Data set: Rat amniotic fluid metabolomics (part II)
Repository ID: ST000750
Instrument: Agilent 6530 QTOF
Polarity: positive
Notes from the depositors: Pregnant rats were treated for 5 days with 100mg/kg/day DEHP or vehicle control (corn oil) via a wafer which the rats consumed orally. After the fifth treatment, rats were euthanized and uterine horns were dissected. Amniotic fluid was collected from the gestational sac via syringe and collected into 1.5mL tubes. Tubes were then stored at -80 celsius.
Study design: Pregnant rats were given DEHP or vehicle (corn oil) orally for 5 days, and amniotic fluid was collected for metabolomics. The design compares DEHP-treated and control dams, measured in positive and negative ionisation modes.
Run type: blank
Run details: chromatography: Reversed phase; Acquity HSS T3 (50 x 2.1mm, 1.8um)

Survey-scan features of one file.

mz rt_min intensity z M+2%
828.559 25.17 4.4e3 - -
339.175 25.17 4.0e3 - -
417.279 25.17 3.6e3 - -
804.574 25.17 5.9e3 - -
406.778 25.18 1.7e4 2 -
814.611 25.18 1.0e4 - -
758.577 25.18 5.3e3 - -
793.601 25.18 5.3e3 - -
824.580 25.18 4.9e3 2 -
815.588 25.19 4.7e3 - -
399.771 25.19 4.6e3 2 -
877.573 25.19 3.9e3 - -
888.531 25.19 3.8e3 - -
417.789 25.20 8.6e3 - -
822.084 25.20 4.2e3 - -
876.572 25.22 6.0e3 - -
613.481 25.22 2.1e4 1 13
776.563 25.22 2.1e4 1 17
798.574 25.22 1.4e4 1 37
842.597 25.22 1.0e4 - -
127.956 25.22 7.3e3 - -
408.263 25.22 6.2e3 2 -
866.549 25.22 4.6e3 1 -
176.953 25.22 3.9e3 - -
188.978 25.22 3.8e3 - -
144.978 25.22 3.8e3 - -
840.581 25.23 1.3e4 1 -
782.574 25.23 1.1e4 1 -
174.958 25.23 5.8e3 - -
780.562 25.24 7.6e3 - -
804.592 25.24 5.6e3 - -
169.985 25.24 4.7e3 - -
784.585 25.24 4.6e3 - -
173.961 25.24 3.6e3 - -
563.466 25.25 2.2e4 1 8
418.299 25.25 9.5e3 2 -
821.608 25.25 7.8e3 - -
127.981 25.25 5.2e3 - -
870.568 25.25 4.2e3 - -
892.556 25.26 3.9e3 1 67
902.577 25.27 5.0e3 1 -
392.781 25.27 1.8e4 2 -
865.580 25.27 4.8e3 2 -
807.578 25.27 4.1e3 - -
914.542 25.27 3.9e3 1 71
401.768 25.27 3.8e3 2 -
799.084 25.28 1.1e4 2 -
798.606 25.29 1.3e4 - -
896.567 25.29 1.2e4 1 -
434.772 25.29 6.8e3 2 -
435.771 25.29 4.1e3 - -
811.076 25.29 3.8e3 1 -
841.075 25.30 6.9e3 1 -
771.596 25.30 4.4e3 1 -
834.090 25.30 3.9e3 - -
363.184 25.31 7.5e3 1 46
427.784 25.31 5.4e3 2 -
844.086 25.32 6.3e3 1 -
823.081 25.32 6.1e3 2 -
619.294 25.32 3.8e3 - -
822.591 25.34 8.1e3 - -
774.543 25.35 2.2e4 1 -
801.569 25.35 1.3e4 2 -
437.785 25.35 9.8e3 2 -
617.514 25.35 3.9e3 1 -
816.588 25.36 2.1e4 1 -
395.757 25.36 1.8e4 2 -
805.095 25.36 1.3e4 2 -
416.780 25.36 9.6e3 2 -
775.068 25.37 5.8e3 1 -
779.105 25.37 4.7e3 - -
808.092 25.37 4.0e3 - -
428.793 25.37 3.8e3 - -
825.597 25.38 4.3e3 - -
779.595 25.38 3.7e3 2 -
736.542 25.38 3.5e3 1 -
685.436 25.39 8.3e3 1 21
127.970 25.39 4.4e3 - -
846.603 25.41 8.2e3 1 -
429.789 25.41 6.3e3 - -
807.083 25.41 3.6e3 - -
821.612 25.42 8.3e3 - -
842.600 25.42 1.8e4 1 -
728.557 25.42 1.7e4 1 16
400.778 25.42 1.4e4 2 -
383.756 25.42 1.1e4 2 -
750.540 25.42 9.7e3 1 -
770.603 25.43 2.5e4 1 -
404.779 25.43 1.1e4 2 -
830.608 25.43 3.9e3 - -
639.495 25.44 2.7e4 1 12
780.564 25.44 6.7e3 - -
404.782 25.45 9.1e3 2 -
689.511 25.45 4.1e3 1 -
549.486 25.46 5.3e3 - -
144.975 25.46 3.7e3 - -
884.596 25.46 3.6e3 1 -
303.226 25.47 4.6e3 2 -
800.605 25.47 1.5e4 1 26
413.298 25.47 8.1e3 - -
